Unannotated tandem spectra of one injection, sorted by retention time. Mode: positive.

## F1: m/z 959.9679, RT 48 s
411.2514,161;
465.3786,183;
583.9282,139;
644.0016,202;
647.1285,120;
702.7772,120;
721.7245,120;
723.4668,135;
797.6013,101;
808.9499,142;
818.4778,157;
826.9176,270;
873.0586,116;
907.2838,195;
950.8649,135;
956.9502,146;
958.0330,120;
959.9720,1000

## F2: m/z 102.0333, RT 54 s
79.0182,681;
84.9569,1000;
88.0234,585;
97.0288,702

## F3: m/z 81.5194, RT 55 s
79.0138,1000

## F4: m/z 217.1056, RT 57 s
83.0194,248;
115.9775,252;
125.9601,157;
125.9891,154;
129.9746,146;
151.9438,150;
176.0176,197;
176.0915,150;
176.9394,220;
176.9764,280;
177.9829,260;
188.9913,161;
191.0110,157;
194.9467,283;
197.9982,161;
200.1358,185;
213.9370,256;
217.1064,1000

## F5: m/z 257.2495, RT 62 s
89.0562,490;
145.1179,471;
180.9841,394;
210.9947,336;
212.2036,48;
216.0205,461;
217.9563,183;
228.0143,317;
233.9578,606;
235.9753,356;
239.1495,1000;
241.0816,375;
241.1650,308;
252.9897,615;
257.2513,548

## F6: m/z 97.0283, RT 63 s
86.0055,1000

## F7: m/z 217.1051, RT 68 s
121.1005,187;
125.9841,132;
127.0755,174;
148.9995,208;
157.0834,187;
159.9747,136;
161.0452,179;
169.9867,204;
172.1007,238;
174.9580,196;
174.9765,200;
177.9795,187;
182.0045,183;
184.9317,153;
191.0129,234;
192.9440,166;
194.9459,149;
217.1049,1000

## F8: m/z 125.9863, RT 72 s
84.9578,1000;
93.2011,41;
103.5182,533

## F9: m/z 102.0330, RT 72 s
79.0170,442;
84.9578,83;
88.0219,1000;
90.0402,114;
90.9708,98;
97.0274,442;
98.0379,152

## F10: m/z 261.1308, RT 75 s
97.9926,704;
121.0656,509;
127.9579,519;
143.9971,454;
162.0030,278;
180.0172,398;
195.0959,111;
203.0354,398;
203.1389,463;
204.0325,463;
219.9332,407;
221.0462,454;
233.0919,250;
237.0730,463;
254.9795,472;
261.1340,1000

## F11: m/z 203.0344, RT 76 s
101.9504,323;
116.9641,707;
134.9763,505;
143.9959,374;
144.0660,495;
144.9929,485;
146.0222,626;
157.0462,434;
162.0030,1000;
162.9957,444;
165.0591,556;
167.1654,364;
167.9916,455;
178.9783,586;
180.0118,364;
180.9761,444;
182.9850,384;
189.1327,748

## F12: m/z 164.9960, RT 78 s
81.9466,738;
84.9598,1000;
125.9710,646;
131.0692,646;
136.0968,646;
140.9877,677;
141.9797,523;
143.9946,677;
162.0007,385

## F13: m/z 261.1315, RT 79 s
82.0258,714;
109.0273,714;
159.9650,480;
162.0135,469;
163.0018,480;
177.9772,449;
203.0343,1000;
215.9886,327;
216.9891,122;
217.2498,245;
237.9462,480;
240.7672,286;
240.9585,592;
243.2012,327;
244.9499,439

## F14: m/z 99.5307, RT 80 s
87.0035,531;
88.0247,1000;
97.0268,224;
97.0620,84;
97.8747,84

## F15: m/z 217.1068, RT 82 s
131.9721,391;
143.9969,445;
144.1282,78;
159.9625,344;
176.9365,281;
177.9772,297;
187.9373,555;
191.0161,242;
192.9561,312;
193.9454,312;
194.1227,219;
194.9397,477;
195.0018,367;
195.1351,94;
212.9547,359;
217.1056,1000

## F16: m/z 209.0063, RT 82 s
126.9503,547;
137.9914,642;
138.0288,537;
149.9453,537;
150.9330,537;
151.0698,453;
157.9896,631;
162.0058,463;
165.1308,674;
166.9857,600;
167.9892,653;
168.9440,463;
173.9238,695;
175.1068,600;
184.9987,568;
185.9610,474;
185.9894,1000;
186.9818,547

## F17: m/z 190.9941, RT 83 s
108.9422,139;
119.0487,168;
121.9687,205;
126.9502,144;
139.9837,189;
140.0307,144;
142.0946,139;
143.9945,248;
144.9600,139;
148.9487,139;
149.9660,144;
161.0707,144;
162.0082,144;
166.9817,352;
167.9776,1000;
168.9871,187;
169.9809,256;
172.9804,165

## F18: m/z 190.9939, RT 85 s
84.9584,117;
98.9548,88;
119.0494,131;
121.9720,98;
126.9818,94;
133.9853,129;
139.9802,256;
140.0333,143;
148.9733,106;
149.9702,331;
166.9864,184;
167.8142,98;
167.9793,1000;
168.9791,90;
169.9664,108;
172.9851,139;
177.9695,96;
190.9946,184

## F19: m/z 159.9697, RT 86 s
97.9688,1000;
97.9929,458;
101.9487,397;
111.0422,313;
113.9593,473;
124.9668,282;
138.9861,328;
139.0470,328;
141.9613,656;
142.9636,321;
144.0020,198

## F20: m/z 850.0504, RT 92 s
245.9377,183;
317.9381,154;
338.9454,161;
359.9568,154;
387.8158,165;
481.5671,251;
503.9413,157;
538.2384,225;
633.2657,172;
659.9018,172;
678.2505,165;
694.2029,236;
695.9942,157;
748.0424,165;
807.9973,1000;
809.0285,169;
811.1127,187;
850.0449,498

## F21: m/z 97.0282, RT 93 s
96.9934,507;
97.0071,1000;
97.0267,648

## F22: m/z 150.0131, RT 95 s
80.9934,454;
85.9612,583;
89.0578,444;
104.0264,704;
105.0326,417;
115.9983,389;
128.0229,528;
132.0036,1000;
132.0516,444;
138.0540,389;
139.9819,444;
140.9872,370;
146.0267,389;
150.0111,944

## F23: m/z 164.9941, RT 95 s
98.9730,303;
108.9418,424;
123.9635,341;
124.0872,1000;
125.9839,379;
139.9833,348;
140.9824,379;
141.9798,371;
142.0870,83;
143.9654,311;
147.9769,545;
149.0502,136;
151.9846,417;
162.1090,45

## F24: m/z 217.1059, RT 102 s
88.9490,314;
131.9761,167;
143.9963,231;
144.9961,231;
149.0015,308;
152.9467,218;
167.0235,410;
169.9863,289;
174.9839,282;
175.9610,244;
177.9817,289;
178.1807,199;
191.0207,256;
193.1258,397;
194.9431,1000;
195.9432,244;
211.2049,404;
217.1059,680

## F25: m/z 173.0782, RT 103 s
83.0878,34;
84.9576,260;
104.0102,356;
114.0918,349;
125.9862,363;
130.9618,240;
131.9328,281;
132.0036,336;
143.9750,301;
144.9763,247;
146.9604,411;
149.9400,281;
149.9789,233;
150.0203,363;
173.0762,1000

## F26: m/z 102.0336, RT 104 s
79.0165,362;
84.9594,191;
88.0237,1000;
97.0268,188;
102.0307,51

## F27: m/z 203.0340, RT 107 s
84.9595,596;
97.9925,404;
99.9983,385;
101.9522,642;
116.0069,560;
131.0620,560;
132.9832,413;
140.9754,431;
143.9984,872;
144.1015,495;
145.0721,605;
160.0576,385;
162.0103,1000;
163.0077,440;
180.0169,587;
181.9775,504;
191.0347,449;
197.9944,605

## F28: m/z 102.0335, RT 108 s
79.0160,389;
84.9577,374;
88.0224,1000;
89.0223,459;
91.0278,244;
97.0258,437;
99.9109,107;
100.0322,193

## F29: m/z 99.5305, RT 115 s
87.0060,294;
88.0227,311;
89.0411,217;
90.0043,333;
97.0276,1000;
97.9926,361

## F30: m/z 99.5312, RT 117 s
77.9997,445;
79.0162,1000;
87.0062,386;
88.0219,555;
90.0177,504;
90.9520,344;
96.0111,563;
97.0299,622

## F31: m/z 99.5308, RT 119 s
87.0080,783;
88.0235,1000;
88.9306,275;
96.0091,753;
97.0266,1000

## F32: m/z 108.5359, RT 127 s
76.9914,81;
87.0053,1000;
97.0248,919;
98.0142,887;
99.0147,645;
106.0316,968

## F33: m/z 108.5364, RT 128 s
79.0125,492;
80.9882,258;
87.0061,402;
90.9492,439;
96.0088,379;
98.0269,1000;
106.0331,455;
106.9507,250

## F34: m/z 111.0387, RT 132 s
74.9741,219;
78.0007,286;
79.0143,271;
87.0038,590;
88.0213,914;
96.0122,405;
97.0294,471;
98.0182,238;
99.0131,1000;
105.0389,271;
106.0295,291;
107.0104,119;
109.0310,338;
111.0355,219

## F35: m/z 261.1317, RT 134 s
141.9784,343;
143.9969,657;
146.1064,448;
161.0228,612;
178.9917,336;
180.0173,425;
185.9880,410;
195.9802,351;
198.0396,336;
202.9294,321;
214.9291,299;
219.0321,396;
219.9836,313;
220.0160,343;
222.0048,328;
238.9380,366;
240.0272,366;
261.1328,1000

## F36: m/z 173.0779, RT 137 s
84.9615,288;
87.0413,340;
117.9683,301;
128.1064,333;
130.0875,294;
131.9285,399;
132.0976,379;
132.9971,288;
144.9646,281;
150.0141,477;
151.0134,248;
151.9824,405;
154.9627,268;
157.0138,373;
173.0789,1000

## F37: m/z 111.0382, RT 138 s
77.9960,412;
79.0169,535;
87.0035,869;
88.0196,553;
91.0295,640;
92.0777,474;
93.0418,412;
96.0070,447;
97.0270,640;
98.0063,491;
99.0117,1000;
106.0376,526;
107.0165,737;
109.0375,518

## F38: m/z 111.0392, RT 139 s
77.9961,305;
79.0153,396;
87.0024,226;
88.0220,372;
96.0110,451;
97.0262,293;
97.0304,213;
97.0376,488;
98.0163,311;
98.9653,195;
99.0133,1000;
99.0742,91;
100.0204,378;
106.0334,390

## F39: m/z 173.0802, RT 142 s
87.0432,405;
90.9121,322;
114.0921,479;
120.9585,479;
125.9820,298;
127.1137,355;
127.9737,405;
131.0850,331;
132.0017,1000;
133.0041,306;
133.9275,421;
137.9819,141;
149.9355,355;
150.0155,405;
154.9999,463;
155.1089,248;
173.0820,636

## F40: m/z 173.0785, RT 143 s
84.9595,560;
87.0459,349;
114.0897,542;
115.0943,413;
125.9639,440;
130.0125,468;
130.0397,615;
131.0437,504;
131.9239,422;
132.9969,220;
143.9989,642;
149.9424,275;
150.0144,532;
151.9748,596;
162.0053,431;
165.9822,477;
171.0068,459;
173.0756,1000

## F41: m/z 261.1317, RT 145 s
105.0326,214;
143.9946,396;
146.1902,214;
162.0092,224;
178.0483,219;
180.0169,203;
184.1133,219;
185.9875,198;
186.1096,188;
197.0137,245;
197.9916,266;
203.0252,208;
214.9490,286;
219.9417,266;
220.9306,219;
221.0472,323;
225.0872,266;
261.1301,1000

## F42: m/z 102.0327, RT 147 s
79.0164,432;
84.9559,127;
85.0273,139;
88.0219,1000;
92.0796,49;
97.0262,338;
100.0353,176

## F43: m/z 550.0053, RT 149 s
133.9684,307;
228.9241,344;
247.9283,264;
251.9022,270;
282.9152,270;
286.2961,386;
343.3647,454;
392.7860,276;
397.8418,380;
413.8380,368;
415.9763,337;
427.7406,264;
436.9385,393;
498.5169,386;
519.7483,288;
526.9938,1000;
538.5350,399;
545.9470,276

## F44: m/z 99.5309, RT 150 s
80.9918,693;
87.0042,360;
88.0290,947;
90.0062,533;
93.0093,813;
96.0079,1000;
97.0289,840

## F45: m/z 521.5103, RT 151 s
147.0547,504;
280.1905,413;
298.9411,422;
321.9343,477;
325.7949,413;
346.8190,495;
350.9932,596;
364.7963,532;
370.9586,596;
426.0331,605;
433.8616,459;
451.5135,477;
455.0140,550;
469.8750,468;
498.4781,477;
498.4945,449;
500.5224,422;
507.5049,1000

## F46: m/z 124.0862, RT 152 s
84.0422,231;
91.0220,302;
95.0491,256;
98.9832,121;
100.0303,296;
107.0619,186;
113.0412,201;
114.0963,156;
124.0872,1000

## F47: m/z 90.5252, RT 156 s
79.0150,573;
87.0043,253;
88.0229,1000;
88.9831,80

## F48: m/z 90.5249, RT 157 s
78.2368,224;
79.0173,459;
79.6323,114;
81.2120,73;
88.0218,1000;
88.5203,146;
89.0219,236;
90.5257,211

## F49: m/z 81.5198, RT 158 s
79.0154,1000

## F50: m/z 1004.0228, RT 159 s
136.0734,211;
172.1008,182;
215.0747,178;
506.5227,178;
622.8602,194;
623.2423,256;
684.8765,141;
747.5615,169;
790.8148,157;
791.0664,269;
825.2933,145;
829.2390,186;
853.2502,141;
891.3157,161;
927.2794,244;
943.9881,1000;
944.9911,227;
980.4002,223

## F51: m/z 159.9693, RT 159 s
84.9596,94;
90.9745,443;
97.0991,321;
97.9681,538;
99.9786,415;
101.9524,1000;
113.9625,226;
115.9813,368;
119.9807,245;
120.9780,698;
132.0473,490;
137.9863,773;
141.9616,406;
142.0991,217;
143.0392,160;
143.9943,434;
158.0518,490;
159.9669,698

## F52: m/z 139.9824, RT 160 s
82.0240,200;
83.9985,284;
84.9615,168;
114.9687,195;
116.9683,332;
139.9827,1000

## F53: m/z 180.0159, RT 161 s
80.9417,239;
137.0983,338;
139.9813,1000;
140.0307,324;
143.9348,204;
156.9915,204;
157.9295,268;
157.9720,387;
157.9979,669;
161.0505,324;
162.0069,120;
166.9856,317;
170.9708,239;
180.0146,232

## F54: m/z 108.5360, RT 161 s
87.0016,437;
88.0272,697;
91.0182,445;
97.0013,538;
97.0281,1000;
98.0143,445;
98.1128,143;
100.9891,252;
103.9354,177;
105.0349,479;
106.0091,420;
106.0333,513

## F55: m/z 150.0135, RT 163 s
97.9869,449;
105.9622,629;
107.0497,584;
108.0828,303;
116.9600,483;
132.0018,1000;
150.0160,786

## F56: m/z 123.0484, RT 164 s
79.0162,189;
88.0236,676;
92.9117,595;
94.9581,252;
97.0288,478;
97.9888,459;
99.9549,81;
100.0334,1000;
100.1140,279;
102.0349,667;
109.0357,189;
111.0399,541;
120.0451,685

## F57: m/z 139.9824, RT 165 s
82.0241,925;
84.9562,419;
116.9680,1000;
121.9732,602;
126.9594,376;
139.9835,946

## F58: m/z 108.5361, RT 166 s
87.0046,612;
96.0077,1000;
97.0295,815;
98.0182,583;
98.9950,495;
106.0419,68

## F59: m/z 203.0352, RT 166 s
84.0404,351;
84.9597,370;
96.0889,312;
97.9907,325;
104.9432,318;
115.9771,435;
116.0028,455;
130.0558,318;
137.9866,279;
140.9970,240;
142.9775,377;
144.0018,383;
144.0971,312;
157.9720,195;
162.0093,1000;
180.0221,292;
186.0422,273;
191.0956,305

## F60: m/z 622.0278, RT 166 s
232.9312,248;
282.8661,212;
287.9489,230;
333.9558,279;
338.8422,207;
351.9551,203;
373.9747,266;
392.3817,230;
410.3242,311;
424.8564,212;
455.9945,234;
534.8431,212;
540.9805,230;
544.5703,252;
589.9582,212;
596.8014,221;
597.2240,212;
622.0305,1000

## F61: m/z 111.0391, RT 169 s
87.0059,571;
88.0223,1000;
91.0218,495;
96.0108,428;
97.0226,152;
98.0223,457;
99.0141,638;
99.1334,209;
100.0282,343;
107.0123,714;
109.0283,609

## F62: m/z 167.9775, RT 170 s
80.9433,205;
84.9580,453;
102.9746,278;
105.9802,209;
109.0622,201;
116.9682,372;
120.9756,192;
124.0809,239;
126.9487,209;
139.9786,171;
143.9727,209;
144.9619,329;
145.9595,338;
149.9668,201;
160.1581,244;
162.0052,244;
166.0923,209;
167.9767,1000

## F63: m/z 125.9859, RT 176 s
84.9584,1000;
102.9705,367;
105.0285,299;
107.0225,347;
110.0111,340;
124.0344,340;
125.9846,408

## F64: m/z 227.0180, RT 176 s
123.0753,627;
143.0199,426;
143.9988,426;
162.0052,617;
163.0063,627;
167.9886,340;
170.0383,617;
171.0457,394;
180.0168,542;
180.9917,500;
181.0105,372;
184.9666,511;
191.0539,330;
199.0180,1000;
199.0981,96;
200.0081,192;
205.9934,362;
225.0125,787

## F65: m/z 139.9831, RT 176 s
82.0259,780;
84.0438,335;
98.9770,202;
100.0361,312;
100.9889,234;
116.9703,156;
121.9727,248;
126.9700,229;
134.9760,234;
136.8907,344;
137.1165,151;
139.9812,1000

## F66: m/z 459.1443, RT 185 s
87.0538,146;
154.0574,126;
168.0526,129;
181.0422,126;
182.0413,117;
198.0693,134;
212.0867,111;
212.9824,163;
241.0700,1000;
242.0696,123;
279.1053,109;
312.9146,114;
350.6526,163;
363.0764,140;
376.0672,114;
393.7947,149;
397.0524,177;
457.2538,120

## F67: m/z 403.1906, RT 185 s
100.0715,84;
172.9563,127;
173.0793,215;
185.1148,1000;
186.1208,283;
210.8520,97;
214.1007,103;
241.0724,86;
243.0878,106;
297.1305,78;
303.9583,78;
304.6902,84;
317.9460,87;
341.2340,84;
354.9842,91;
356.8071,84;
370.9449,84;
382.1870,84

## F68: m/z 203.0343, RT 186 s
82.0234,663;
118.0756,120;
128.0156,348;
143.9964,1000;
144.9039,54;
161.9970,380;
162.9930,457;
169.0798,467;
179.9761,587;
180.0134,533;
181.0231,543;
184.1502,652;
186.0843,457;
187.0022,489;
200.0157,359;
201.0067,663

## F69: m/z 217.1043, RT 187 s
123.0419,280;
148.9697,226;
150.1904,27;
151.9352,280;
152.9367,183;
157.9911,280;
158.9873,355;
176.0240,290;
177.9549,312;
192.9985,86;
197.0186,452;
198.0022,247;
204.1963,27;
204.9982,59;
212.9534,269;
217.1037,1000

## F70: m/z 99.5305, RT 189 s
88.0215,332;
96.0206,332;
97.0269,1000

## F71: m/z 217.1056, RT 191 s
125.9886,267;
135.0364,31;
151.8868,31;
158.0793,286;
171.9913,161;
174.9713,199;
176.9519,323;
188.9249,286;
192.9524,342;
194.9654,180;
195.0237,509;
198.9919,267;
199.9916,304;
217.1043,1000

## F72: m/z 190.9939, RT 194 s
84.9581,125;
87.0394,184;
98.9569,113;
105.9650,175;
121.9685,110;
125.9841,106;
130.0845,147;
149.9663,268;
151.9921,136;
152.9397,154;
154.9700,104;
159.0381,110;
162.0029,110;
164.0108,139;
167.9772,1000;
168.0249,225;
170.1423,108;
178.9330,110

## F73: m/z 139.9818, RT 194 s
80.9470,189;
82.0272,588;
97.0325,303;
97.9925,200;
98.9534,223;
111.0397,240;
116.9664,269;
121.0633,154;
126.9628,349;
139.9824,1000

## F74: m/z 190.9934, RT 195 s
116.9597,141;
121.9794,152;
126.0064,130;
130.0103,136;
130.0889,304;
133.9733,177;
138.9855,171;
139.9783,217;
144.9980,158;
149.9628,269;
150.9351,136;
151.0865,133;
157.1208,136;
159.0356,141;
166.9852,312;
167.9780,1000;
168.9829,250;
177.9847,196

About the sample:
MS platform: maXis
Sample: run type: blank; method: C18 reversed-phase, positive mode, maXis
Study: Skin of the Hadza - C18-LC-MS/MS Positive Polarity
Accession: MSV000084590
